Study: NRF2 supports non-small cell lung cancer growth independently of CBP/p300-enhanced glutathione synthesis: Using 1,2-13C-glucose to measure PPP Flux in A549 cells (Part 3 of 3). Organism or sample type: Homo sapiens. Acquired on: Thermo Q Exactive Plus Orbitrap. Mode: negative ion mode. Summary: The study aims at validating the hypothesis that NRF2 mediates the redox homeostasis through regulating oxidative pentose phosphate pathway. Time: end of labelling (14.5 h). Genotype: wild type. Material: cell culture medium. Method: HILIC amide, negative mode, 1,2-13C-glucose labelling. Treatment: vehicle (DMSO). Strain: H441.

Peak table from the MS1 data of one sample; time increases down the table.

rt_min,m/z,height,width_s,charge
0.88,100.932,7.3e5,5,-
0.88,321.174,2.7e5,3,-
0.88,115.919,2.5e5,5,-
0.88,601.534,1.7e5,4,1
0.88,137.966,1.7e5,4,-
0.88,279.127,1.5e5,3,-
0.88,319.231,1.3e5,3,-
0.88,291.200,1.2e5,4,-
0.88,116.923,1.0e5,2,-
0.88,178.842,9.0e4,8,-
0.88,158.975,5.0e5,2,-
0.88,250.144,3.4e5,3,-
0.88,471.943,2.4e5,3,-
0.88,305.216,2.0e5,2,-
0.88,248.952,1.5e5,42,-
0.88,273.017,1.0e5,5,-
0.89,101.932,8.7e4,6,-
0.89,160.934,2.8e5,48,-
0.89,275.169,1.9e5,3,-
0.89,281.143,1.4e5,3,-
0.89,415.853,8.9e4,3,-
0.89,159.102,8.8e4,3,-
0.89,305.023,8.7e4,7,-
0.89,162.981,8.3e4,2,-
0.89,176.997,8.1e4,5,-
0.90,564.344,9.1e5,3,1
0.90,253.074,1.9e5,4,-
0.90,377.282,1.1e5,4,-
0.90,281.983,1.0e5,3,-
0.90,77.258,8.5e4,1,-
0.90,529.463,8.1e5,3,1
0.90,190.883,3.9e5,4,-
0.90,519.405,3.0e5,2,1
0.90,698.287,2.2e5,3,1
0.90,479.374,2.2e5,3,1
0.90,144.922,1.5e5,5,-
0.90,431.139,1.4e5,3,-
0.90,516.406,1.2e5,2,-
0.90,297.244,1.2e5,4,-
0.90,447.135,1.2e5,4,-
0.90,621.474,1.0e5,1,-
0.90,595.101,1.0e5,3,-
0.90,241.010,9.4e4,6,-
0.90,671.268,8.1e4,4,-
0.91,681.297,4.0e5,3,1
0.91,248.850,3.7e5,1,-
0.91,678.297,1.7e5,3,-
0.91,533.421,1.7e5,2,-
0.91,605.479,1.3e5,2,-
0.91,209.004,1.2e5,3,-
0.91,159.914,1.0e5,6,-
0.91,120.015,9.5e4,47,-
0.91,259.936,9.4e4,4,-
0.91,699.131,8.4e4,3,-
0.91,249.100,5.4e5,6,-
0.91,192.883,3.8e5,3,-
0.91,376.286,2.6e5,3,-
0.91,257.939,2.4e5,4,-
0.91,349.251,1.8e5,3,-
0.91,489.395,1.6e5,3,-
0.91,280.945,1.6e5,2,-
0.91,346.177,1.0e5,4,-
0.91,623.573,9.7e4,2,-
0.91,522.083,9.7e4,3,-
0.92,359.296,4.0e5,3,1
0.92,595.542,2.1e5,2,1
0.92,200.999,2.0e5,8,-
0.92,528.237,1.3e5,2,-
0.92,199.849,1.1e5,4,-
0.92,423.312,1.1e5,2,-
0.92,467.214,9.0e4,3,-
0.92,213.963,2.5e5,3,-
0.92,169.876,2.3e5,3,-
0.92,148.906,1.4e5,5,-
0.92,144.991,1.1e5,4,-
0.92,226.061,8.7e4,4,-
0.93,146.907,2.5e5,5,-
0.93,225.080,1.8e5,3,-
0.93,367.358,1.2e5,3,-
0.93,513.220,1.2e5,3,-
0.93,131.070,9.7e4,4,-
0.93,353.343,9.3e4,2,-
0.93,445.085,9.2e4,3,-
0.93,166.039,8.0e5,4,-
0.93,339.327,6.6e5,3,1
0.93,149.008,5.0e5,4,-
0.93,527.235,3.5e5,3,-
0.93,354.855,1.4e5,2,-
0.93,387.097,9.6e4,4,-
0.93,225.062,1.1e6,4,-
0.93,351.185,3.7e5,2,-
0.93,388.816,1.8e5,3,-
0.93,352.858,1.6e5,3,-
0.93,386.819,1.4e5,4,-
0.93,390.813,1.2e5,2,-
0.93,363.185,1.2e5,3,-
0.93,195.138,1.0e5,3,-
0.93,425.306,1.0e5,2,-
0.93,356.852,9.3e4,2,-
0.93,92.994,9.2e4,3,-
0.93,321.220,8.3e4,2,-
0.94,311.296,9.4e5,3,1
0.94,388.156,9.0e5,3,1
0.94,521.082,2.2e5,4,-
0.94,325.311,2.0e5,4,-
0.94,74.989,1.7e5,3,-
0.94,350.861,1.3e5,2,-
0.94,227.165,1.2e5,2,-
0.94,430.871,9.7e4,3,-
0.94,219.008,8.7e4,2,-
0.94,227.059,8.6e4,3,-
0.94,315.075,1.4e6,4,1
0.94,242.176,9.1e5,3,1
0.94,233.154,6.6e5,3,1
0.94,248.846,5.3e5,3,-
0.94,329.270,4.7e5,3,-
0.94,343.170,4.3e5,3,-
0.94,297.280,4.3e5,4,-
0.94,92.020,1.8e5,3,-
0.94,560.876,1.8e5,5,-
0.94,344.174,1.7e5,3,-
0.94,264.161,1.3e5,2,-
0.94,134.864,1.1e5,4,-
0.94,268.094,9.9e4,15,-
0.94,286.951,9.4e4,1,-
0.94,197.962,8.1e4,2,-
0.95,117.018,3.6e5,4,-
0.95,235.064,2.9e5,4,-
0.95,93.000,2.8e5,4,-
0.95,369.301,2.7e5,3,-
0.95,326.270,2.1e5,3,-
0.95,221.154,1.7e5,4,-
0.95,403.289,1.6e5,3,-
0.95,439.265,1.6e5,2,-
0.95,275.165,1.4e5,3,-
0.95,279.160,1.3e5,5,-
0.95,248.998,1.0e5,5,-
0.95,511.277,1.0e5,3,-
0.95,352.186,8.9e4,2,-
0.95,447.064,1.1e6,3,1
0.95,390.240,2.7e5,2,-
0.95,167.019,2.4e5,3,-
0.95,277.166,2.2e5,2,-
0.95,381.195,2.1e5,3,-
0.95,82.029,1.8e5,41,-
0.95,482.783,1.7e5,5,-
0.95,173.117,1.4e5,7,-
0.95,484.782,1.4e5,3,-
0.95,295.264,1.1e5,4,-
0.95,286.990,1.1e5,3,-
0.95,441.253,1.1e5,3,-
0.95,323.171,1.0e5,2,-
0.95,457.230,9.3e4,2,-
0.95,305.010,8.8e4,1,-
0.95,209.118,8.7e4,8,-
0.95,169.086,8.1e4,1,-
0.96,68.994,6.0e5,3,-
0.96,658.517,5.9e5,3,1
0.96,389.077,3.3e5,2,1
0.96,507.031,2.9e5,2,-
0.96,261.813,2.8e5,3,-
0.96,259.813,2.7e5,4,-
0.96,70.816,2.3e5,3,-
0.96,337.187,1.9e5,3,-
0.96,327.057,1.8e5,8,-
0.96,285.010,1.2e5,2,-
0.96,229.050,1.1e5,3,-
0.96,298.283,1.1e5,3,-
0.96,419.051,1.0e5,2,-
0.96,309.280,1.0e5,2,-
0.96,126.904,1.0e6,3,-
0.96,225.007,3.6e5,5,-
0.96,539.505,3.4e5,2,-
0.96,421.299,3.0e5,3,-
0.96,357.014,2.6e5,4,-
0.96,433.066,2.3e5,3,-
0.96,343.285,1.9e5,3,-
0.96,449.043,1.1e5,2,-
0.96,330.273,1.1e5,3,-
0.96,358.993,1.1e5,6,-
0.96,214.050,1.0e5,2,-
0.96,179.037,9.9e5,70,-
0.96,488.238,8.6e5,2,1
0.96,365.267,7.3e5,3,1
0.96,301.238,3.8e5,3,1
0.96,417.251,3.6e5,3,1
0.96,154.993,3.4e5,34,-
0.96,186.113,3.4e5,3,-
0.96,193.090,3.3e5,3,-
0.96,359.048,3.2e5,3,-
0.96,417.322,2.9e5,3,-
0.96,345.032,2.1e5,2,-
0.96,279.233,2.0e5,4,-
0.96,285.065,2.0e5,3,-
0.96,431.033,1.8e5,5,-
0.96,225.149,1.8e5,3,-
0.96,211.133,1.7e5,3,-
0.96,567.536,1.7e5,2,-
0.96,523.331,1.4e5,2,-
0.96,238.153,1.2e5,2,-
